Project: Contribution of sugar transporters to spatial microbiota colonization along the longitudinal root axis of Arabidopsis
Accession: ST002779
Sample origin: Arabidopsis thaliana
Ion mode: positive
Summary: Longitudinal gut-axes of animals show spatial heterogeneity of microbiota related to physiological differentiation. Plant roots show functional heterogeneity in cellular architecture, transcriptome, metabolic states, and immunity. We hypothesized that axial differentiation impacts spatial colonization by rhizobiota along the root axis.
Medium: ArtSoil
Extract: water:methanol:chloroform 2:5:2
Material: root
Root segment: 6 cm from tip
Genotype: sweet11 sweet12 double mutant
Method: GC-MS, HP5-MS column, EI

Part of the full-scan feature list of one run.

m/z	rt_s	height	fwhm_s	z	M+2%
204.1	881	1.1e5	2	-	-
73.1	885	1.6e6	2	1	8
89.0	885	9.2e4	2	1	6
131.0	885	7.4e4	2	-	-
130.1	885	7.0e4	2	-	-
306.1	885	4.8e4	2	-	-
374.2	885	3.8e4	2	1	-
275.1	885	3.0e4	2	-	-
102.1	885	2.6e4	2	-	-
172.1	885	2.2e4	3	-	-
215.1	885	2.1e4	2	-	-
243.1	885	2.1e4	2	-	-
142.1	885	2.1e4	2	-	-
279.1	885	2.0e4	2	1	-
128.1	885	1.8e4	2	-	-
265.1	885	1.6e4	2	1	15
319.2	885	3.8e6	2	1	15
205.1	885	2.5e6	2	1	10
147.1	885	1.4e6	2	1	10
160.1	885	1.3e6	2	1	5
217.1	885	1.0e6	2	1	10
103.1	885	4.0e5	2	1	17
157.1	885	3.8e5	2	1	10
229.1	885	3.4e5	2	1	-
129.1	885	3.2e5	2	-	-
117.0	885	2.8e5	2	1	8
189.1	885	2.5e5	2	-	-
204.1	885	2.4e5	2	-	-
133.0	885	2.2e5	2	1	8
307.1	885	1.5e5	2	1	13
291.1	885	1.5e5	2	1	18
191.1	885	1.4e5	2	1	9
231.1	885	1.3e5	2	-	-
305.1	885	1.2e5	2	-	-
364.2	885	1.2e5	2	-	-
277.1	885	1.2e5	2	-	-
262.1	885	9.0e4	2	1	10
274.1	885	8.9e4	2	-	-
233.1	885	7.3e4	2	-	-
216.1	885	7.1e4	2	-	-
190.1	885	6.7e4	2	-	-
365.2	885	6.1e4	2	1	12
201.1	885	6.0e4	3	-	-
163.0	885	5.9e4	2	1	8
221.1	885	5.8e4	2	1	14
234.1	885	5.1e4	2	1	10
143.0	885	4.6e4	2	1	-
300.1	885	4.4e4	2	1	-
232.1	885	4.2e4	2	-	-
278.1	885	4.2e4	2	-	-
244.1	885	3.9e4	2	-	-
100.0	885	3.9e4	2	-	-
177.1	885	3.7e4	2	1	11
101.0	885	3.7e4	2	-	-
246.1	885	3.6e4	2	-	-
269.1	885	3.5e4	2	-	-
376.2	885	3.4e4	2	1	15
203.1	885	3.2e4	2	-	-
114.0	885	3.0e4	2	-	-
173.1	885	2.9e4	2	-	-
343.1	885	2.9e4	2	-	-
210.1	885	2.9e4	2	1	12
175.0	885	2.8e4	2	1	-
186.1	885	2.6e4	2	-	-
145.1	885	2.4e4	2	-	-
466.3	885	2.3e4	2	1	22
276.1	885	2.3e4	2	-	-
464.2	885	2.1e4	2	1	-
83.1	885	2.0e4	2	-	-
116.1	885	1.9e4	2	-	-
344.1	885	1.8e4	2	-	-
332.1	885	1.8e4	2	-	-
202.1	885	1.8e4	2	-	-
247.1	885	1.8e4	2	-	-
115.0	885	1.8e4	2	-	-
245.1	885	1.7e4	2	-	-
302.1	885	1.7e4	2	-	-
256.1	885	1.7e4	2	-	-
127.0	885	1.6e4	3	-	-
132.1	885	1.6e4	2	-	-
129.0	894	7.6e4	2	-	-
89.1	894	2.8e4	2	1	8
131.0	894	2.0e4	2	-	-
201.1	894	1.9e4	2	-	-
235.1	894	1.8e4	2	1	12
319.2	895	7.2e5	2	1	15
205.1	895	4.9e5	2	1	11
73.1	895	4.2e5	2	1	-
147.1	895	3.4e5	2	1	10
160.1	895	2.2e5	2	1	5
217.1	895	1.9e5	2	1	11
103.1	895	1.5e5	2	1	9
157.0	895	8.5e4	2	1	12
133.0	895	6.6e4	2	1	9
229.1	895	6.5e4	2	-	-
117.0	895	6.0e4	2	1	12
204.1	895	5.4e4	2	-	-
189.0	895	5.0e4	2	-	-
233.1	895	3.3e4	2	-	-
307.1	895	3.2e4	2	1	19
